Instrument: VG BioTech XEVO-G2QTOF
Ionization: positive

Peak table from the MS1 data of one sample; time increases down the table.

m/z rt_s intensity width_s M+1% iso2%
281.251 643 1.5e2 6 - -
141.983 644 3.2e2 7 - -
110.020 644 2.6e2 6 - -
156.990 645 2.3e2 6 - -
143.959 645 1.5e2 5 - -
149.024 645 1.2e2 3 - -
163.039 645 1.5e2 3 - -
141.000 646 1.2e2 2 - -
224.160 646 3.7e2 2 - -
190.957 646 2.1e2 4 - -
156.987 646 1.9e2 4 - -
112.520 647 2.6e2 3 - -
91.501 647 2.1e2 2 - -
223.988 647 2.0e2 2 - -
286.911 647 1.5e2 1 - -
112.516 647 3.1e2 2 - -
182.963 647 1.4e2 2 - -
224.173 648 2.4e2 1 - -
255.226 648 1.3e2 2 - -
381.073 648 1.4e2 1 - -
255.235 648 3.5e2 1 - -
336.324 649 1.6e2 3 - -
364.339 649 1.6e2 1 - -
319.290 649 1.4e2 2 - -
363.307 649 1.2e2 2 - -
90.504 649 1.2e2 1 - -
113.016 649 1.2e2 2 - -
241.213 650 1.2e2 2 - -
131.536 650 1.3e2 2 - -
142.125 650 2.5e2 2 - -
227.202 650 1.8e2 3 - -
280.263 651 2.8e2 2 - -
190.952 651 1.6e2 2 - -
111.119 651 1.2e2 4 - -
115.074 651 1.2e2 5 - -
182.963 651 1.8e2 9 - -
321.222 651 1.4e2 4 - -
241.221 651 1.3e2 2 - -
570.464 652 2.3e2 7 - -
223.993 652 1.9e2 7 - -
592.383 652 1.5e2 7 - -
163.039 652 2.2e2 4 - -
465.378 652 2.0e2 2 - -
136.062 652 1.8e2 6 - -
227.206 652 1.7e2 3 - -
173.132 652 1.6e2 11 - -
225.166 652 1.3e2 2 - -
503.345 652 3.8e2 6 - -
299.253 652 1.9e2 4 - -
449.101 652 1.6e2 6 - -
263.236 652 1.5e2 5 - -
465.392 652 1.4e2 5 - -
95.086 652 1.2e2 5 - -
547.362 653 3.9e2 6 - -
265.255 653 3.6e2 11 - -
445.118 653 2.4e2 2 - -
111.116 653 2.3e2 3 - -
422.371 653 1.8e2 5 - -
509.404 653 1.7e2 6 - -
239.240 653 1.2e2 6 - -
265.249 653 3.0e2 6 - -
333.297 653 2.9e2 6 - -
509.396 653 2.4e2 7 - -
280.261 653 1.8e2 5 - -
137.131 653 1.7e2 11 - -
269.254 653 1.4e2 7 - -
237.225 655 3.3e2 4 - -
223.989 655 3.3e2 9 - -
241.216 655 3.0e2 9 - -
89.505 655 2.7e2 3 - -
153.137 655 2.6e2 3 - -
236.141 655 2.3e2 4 - -
282.255 655 2.0e2 6 - -
679.443 655 1.8e2 5 - -
483.406 655 1.7e2 13 - -
465.365 655 1.7e2 5 - -
354.413 655 1.6e2 5 - -
282.909 655 1.6e2 4 - -
285.270 655 1.4e2 8 - -
90.505 655 1.3e2 4 - -
139.112 655 1.3e2 5 - -
139.988 655 1.2e2 6 - -
411.217 655 3.2e2 2 - -
268.083 655 3.1e2 6 - -
227.197 655 2.7e2 4 - -
109.101 655 2.3e2 9 - -
614.481 655 1.6e2 7 50 -
352.316 656 3.7e2 7 - -
181.121 656 2.9e2 3 - -
295.227 656 2.3e2 6 - -
616.411 656 2.3e2 5 - -
170.097 656 1.9e2 10 - -
373.254 656 1.7e2 7 - -
185.188 656 1.5e2 7 - -
483.422 656 1.4e2 4 - -
279.159 656 1.3e2 7 - -
97.101 656 1.3e2 8 - -
123.116 656 2.2e2 8 - -
367.194 656 1.5e2 8 - -
99.081 656 1.4e2 3 - -
723.455 656 1.3e2 7 - -
617.426 656 1.3e2 3 - -
235.134 657 2.5e2 5 - -
475.376 657 2.4e2 3 - -
335.203 657 2.0e2 3 - -
378.328 657 1.9e2 6 - -
285.222 657 1.4e2 7 - -
197.156 657 1.2e2 4 - -
459.297 658 4.0e2 9 - -
482.400 658 3.8e2 8 - -
371.253 658 3.6e2 7 22 -
591.391 658 3.5e2 13 - -
187.129 658 2.1e2 5 - -
89.507 658 1.8e2 4 - -
321.206 658 1.7e2 3 - -
282.282 658 1.7e2 8 - -
723.470 658 1.5e2 5 - -
482.407 658 3.8e2 7 - -
547.354 658 3.7e2 3 - -
158.117 658 2.9e2 10 - -
422.383 658 2.8e2 4 - -
438.386 658 2.6e2 3 - -
356.068 658 2.3e2 3 - -
547.382 658 2.1e2 2 - -
199.167 658 1.9e2 4 - -
511.260 658 1.6e2 13 - -
165.164 658 1.4e2 7 - -
279.094 659 2.5e2 15 - -
658.514 659 2.2e2 5 - -
528.236 659 2.1e2 6 - -
381.240 659 1.4e2 4 - -
142.094 659 1.4e2 5 - -
213.220 659 1.3e2 7 - -
251.184 659 1.9e2 2 - -
460.310 659 1.4e2 4 - -
181.118 659 1.4e2 3 - -
343.226 659 1.3e2 8 - -
415.288 660 3.0e2 12 - -
227.199 660 1.4e2 10 - -
526.447 660 1.4e2 5 - -
169.122 660 1.4e2 8 - -
282.252 661 2.7e2 17 - -
279.162 661 2.2e2 10 - -
431.182 661 1.3e2 13 - -
284.913 661 2.0e2 6 - -
399.199 661 1.4e2 9 - -
309.227 661 1.3e2 6 - -
255.235 663 3.3e2 10 - -
254.149 663 2.9e2 8 - -
353.209 663 2.6e2 8 - -
547.356 663 1.9e2 11 - -
153.134 664 3.2e2 11 - -
226.181 664 2.8e2 8 - -
130.160 664 2.2e2 15 - -
182.985 664 1.7e2 8 - -
236.148 664 1.6e2 5 - -
181.123 664 1.6e2 6 - -
137.131 664 1.4e2 6 - -
282.230 664 1.4e2 13 - -
142.098 665 3.3e2 8 - -
202.183 665 2.3e2 8 - -
241.178 665 2.2e2 8 - -
611.327 665 2.2e2 8 - -
199.181 665 2.1e2 4 - -
611.312 665 1.8e2 7 - -
295.232 665 1.7e2 5 - -
702.536 665 1.4e2 10 - -
613.323 665 1.3e2 6 - -
137.060 666 1.3e2 3 - -
284.296 667 2.8e2 4 - -
371.107 667 2.8e2 5 - -
195.122 667 2.4e2 9 - -
170.092 667 1.7e2 8 - -
239.152 667 1.2e2 8 - -
129.111 667 1.2e2 2 - -
620.248 667 2.5e2 5 - -
251.187 667 2.1e2 10 - -
182.192 667 1.5e2 9 - -
293.210 668 3.0e2 10 - -
354.336 668 3.5e2 5 - -
187.127 668 3.4e2 14 - -
335.201 668 2.7e2 7 - -
136.021 668 2.2e2 12 - -
207.159 668 2.2e2 13 - -
315.246 668 1.5e2 5 - -
123.053 668 1.3e2 6 - -
591.260 669 2.4e2 5 - -
86.079 669 2.1e2 4 - -
102.073 669 2.0e2 13 - -
88.076 669 1.5e2 6 - -
309.233 669 1.4e2 9 - -
335.189 669 1.2e2 15 - -
589.249 671 2.9e2 3 - -
279.223 671 1.9e2 4 - -
103.956 671 1.7e2 9 - -
233.085 671 1.7e2 6 - -
391.293 672 2.5e2 2 - -
245.109 672 2.0e2 4 - -
452.394 672 1.3e2 4 - -
496.413 673 1.5e2 4 - -
